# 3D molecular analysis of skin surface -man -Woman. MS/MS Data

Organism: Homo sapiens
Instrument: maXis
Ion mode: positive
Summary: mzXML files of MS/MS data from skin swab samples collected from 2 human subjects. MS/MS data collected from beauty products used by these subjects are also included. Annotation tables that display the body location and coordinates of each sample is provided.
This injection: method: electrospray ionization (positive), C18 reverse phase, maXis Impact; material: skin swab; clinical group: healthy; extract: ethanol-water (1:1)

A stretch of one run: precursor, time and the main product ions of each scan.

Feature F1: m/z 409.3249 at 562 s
[409.328, 100], [203.181, 9], [371.155, 9], [407.331, 7], [226.950, 7], [370.021, 7], [343.123, 6], [266.974, 6], [406.997, 5], [406.756, 3], [295.360, 3]

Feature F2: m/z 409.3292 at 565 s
[409.328, 100], [287.779, 15], [270.983, 14], [338.948, 14], [407.330, 14], [346.086, 12], [389.184, 11], [218.087, 11], [407.018, 10], [157.101, 10], [162.044, 9], [328.206, 9], [407.275, 8], [407.344, 7], [310.274, 7], [185.798, 6]

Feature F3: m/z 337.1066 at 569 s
[337.103, 100], [268.959, 17], [321.319, 17], [207.772, 16], [274.942, 14], [335.136, 11], [311.080, 10], [334.852, 7], [103.860, 3], [250.974, 2]

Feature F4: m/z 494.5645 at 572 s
[494.567, 100], [270.319, 24], [226.951, 17], [298.350, 11], [271.319, 9], [272.316, 9], [212.992, 8], [132.004, 8], [176.819, 7], [242.283, 7], [241.268, 6], [85.930, 6], [268.294, 6], [158.966, 6], [282.329, 6], [362.924, 6], [202.015, 5], [312.818, 5], [329.972, 5], [327.223, 5], [492.186, 5], [490.660, 5], [454.197, 4], [272.717, 4], [172.160, 4], [270.752, 4], [397.312, 4], [272.766, 4], [85.002, 3], [294.948, 3], [180.020, 3], [455.207, 3]

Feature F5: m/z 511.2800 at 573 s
[142.939, 100], [511.279, 30], [123.944, 17], [143.931, 15], [114.113, 14], [375.857, 14], [469.310, 13], [308.790, 13], [205.898, 12], [226.953, 12], [420.832, 12], [454.766, 12], [499.887, 12], [508.431, 11], [281.257, 11], [469.339, 11], [509.572, 11], [275.152, 10], [407.333, 10], [509.406, 10], [142.897, 9], [505.174, 9], [469.324, 9], [239.922, 8], [145.022, 8], [323.372, 7], [398.114, 7], [471.712, 5], [302.274, 4]

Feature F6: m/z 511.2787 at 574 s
[142.938, 100], [511.280, 18], [477.344, 18], [133.099, 14], [330.232, 13], [509.463, 13], [144.932, 12], [471.374, 12], [487.705, 12], [149.130, 10], [445.165, 10], [145.101, 9], [226.959, 7], [504.145, 7], [143.060, 5], [143.094, 4]

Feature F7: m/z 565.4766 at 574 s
[565.479, 100], [362.928, 45], [430.910, 27], [226.950, 23], [431.915, 12], [530.480, 9], [200.893, 8], [359.262, 8], [283.269, 8], [294.946, 8], [324.930, 8], [395.180, 8], [563.554, 8], [563.351, 8], [266.241, 8], [270.244, 8], [448.374, 8], [563.877, 8], [307.151, 7], [447.700, 7], [158.963, 7], [317.173, 7], [420.284, 7], [227.952, 6], [504.131, 6], [562.607, 6], [476.574, 6], [362.715, 6]

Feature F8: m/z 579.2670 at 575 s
[164.921, 100], [577.409, 57], [210.924, 55], [227.200, 43], [547.838, 41], [278.243, 39], [571.793, 37], [577.471, 36], [576.457, 35], [142.937, 35], [166.923, 35], [243.968, 35], [326.359, 35], [440.094, 35], [79.892, 34], [389.197, 32], [512.288, 32], [577.763, 32], [165.132, 30], [282.275, 30], [566.963, 30], [576.491, 30], [166.139, 29], [308.290, 28], [297.311, 25], [576.385, 25], [170.126, 22], [510.852, 22]

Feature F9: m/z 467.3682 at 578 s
[467.364, 100], [441.989, 13], [400.681, 11], [298.340, 10], [339.335, 10], [422.500, 10], [452.009, 9], [348.407, 9], [221.270, 9], [305.172, 9], [465.368, 9], [425.882, 9], [217.863, 8], [463.870, 8], [334.804, 8], [158.962, 7], [412.464, 7], [356.722, 6], [132.147, 6], [421.781, 6], [267.957, 6], [247.211, 5], [461.499, 5], [465.153, 5], [233.758, 3], [462.170, 2]

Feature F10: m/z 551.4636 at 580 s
[551.460, 100], [298.347, 32], [511.284, 23], [296.324, 19], [549.471, 19], [548.354, 15], [547.841, 12], [226.188, 11], [335.865, 11], [362.922, 11], [500.708, 11], [549.352, 10], [299.352, 9], [474.355, 9], [470.112, 9], [263.871, 8], [351.047, 8], [376.940, 8], [381.269, 8], [512.260, 8], [548.457, 8], [142.939, 8], [173.064, 8], [219.014, 8], [309.268, 8], [337.107, 7], [413.269, 7], [497.040, 7], [548.601, 7], [549.432, 7], [387.227, 6], [546.091, 6]

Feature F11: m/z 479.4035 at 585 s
[479.407, 100], [477.218, 48], [181.079, 40], [219.095, 34], [332.952, 33], [477.328, 31], [477.276, 30], [413.264, 23], [476.220, 19], [473.544, 9]

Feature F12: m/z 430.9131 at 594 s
[226.951, 100], [362.932, 20], [294.941, 18], [311.296, 18], [183.063, 14], [184.910, 14], [204.911, 14], [158.962, 12], [158.119, 10], [365.127, 10], [227.949, 10], [312.294, 10], [239.768, 9], [315.294, 9], [428.052, 9], [429.339, 8], [124.936, 7], [219.905, 7], [429.231, 7], [422.294, 5], [226.887, 5], [219.817, 4], [425.458, 4], [227.866, 4], [227.145, 4], [227.031, 2]

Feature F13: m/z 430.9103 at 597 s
[226.951, 100], [362.935, 26], [294.935, 13], [158.963, 11], [98.067, 10], [428.383, 10], [226.831, 9], [311.288, 9], [428.729, 9], [429.376, 9], [427.859, 9], [321.160, 9], [227.951, 8], [365.146, 8], [312.294, 8], [388.319, 8], [408.938, 8], [156.840, 7], [295.099, 7], [227.125, 5], [227.884, 4], [316.133, 4], [231.171, 4], [226.984, 3], [311.957, 3], [227.044, 3], [311.676, 3]

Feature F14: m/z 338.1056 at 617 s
[196.028, 100], [338.107, 100], [298.867, 92], [312.226, 81], [298.912, 75]
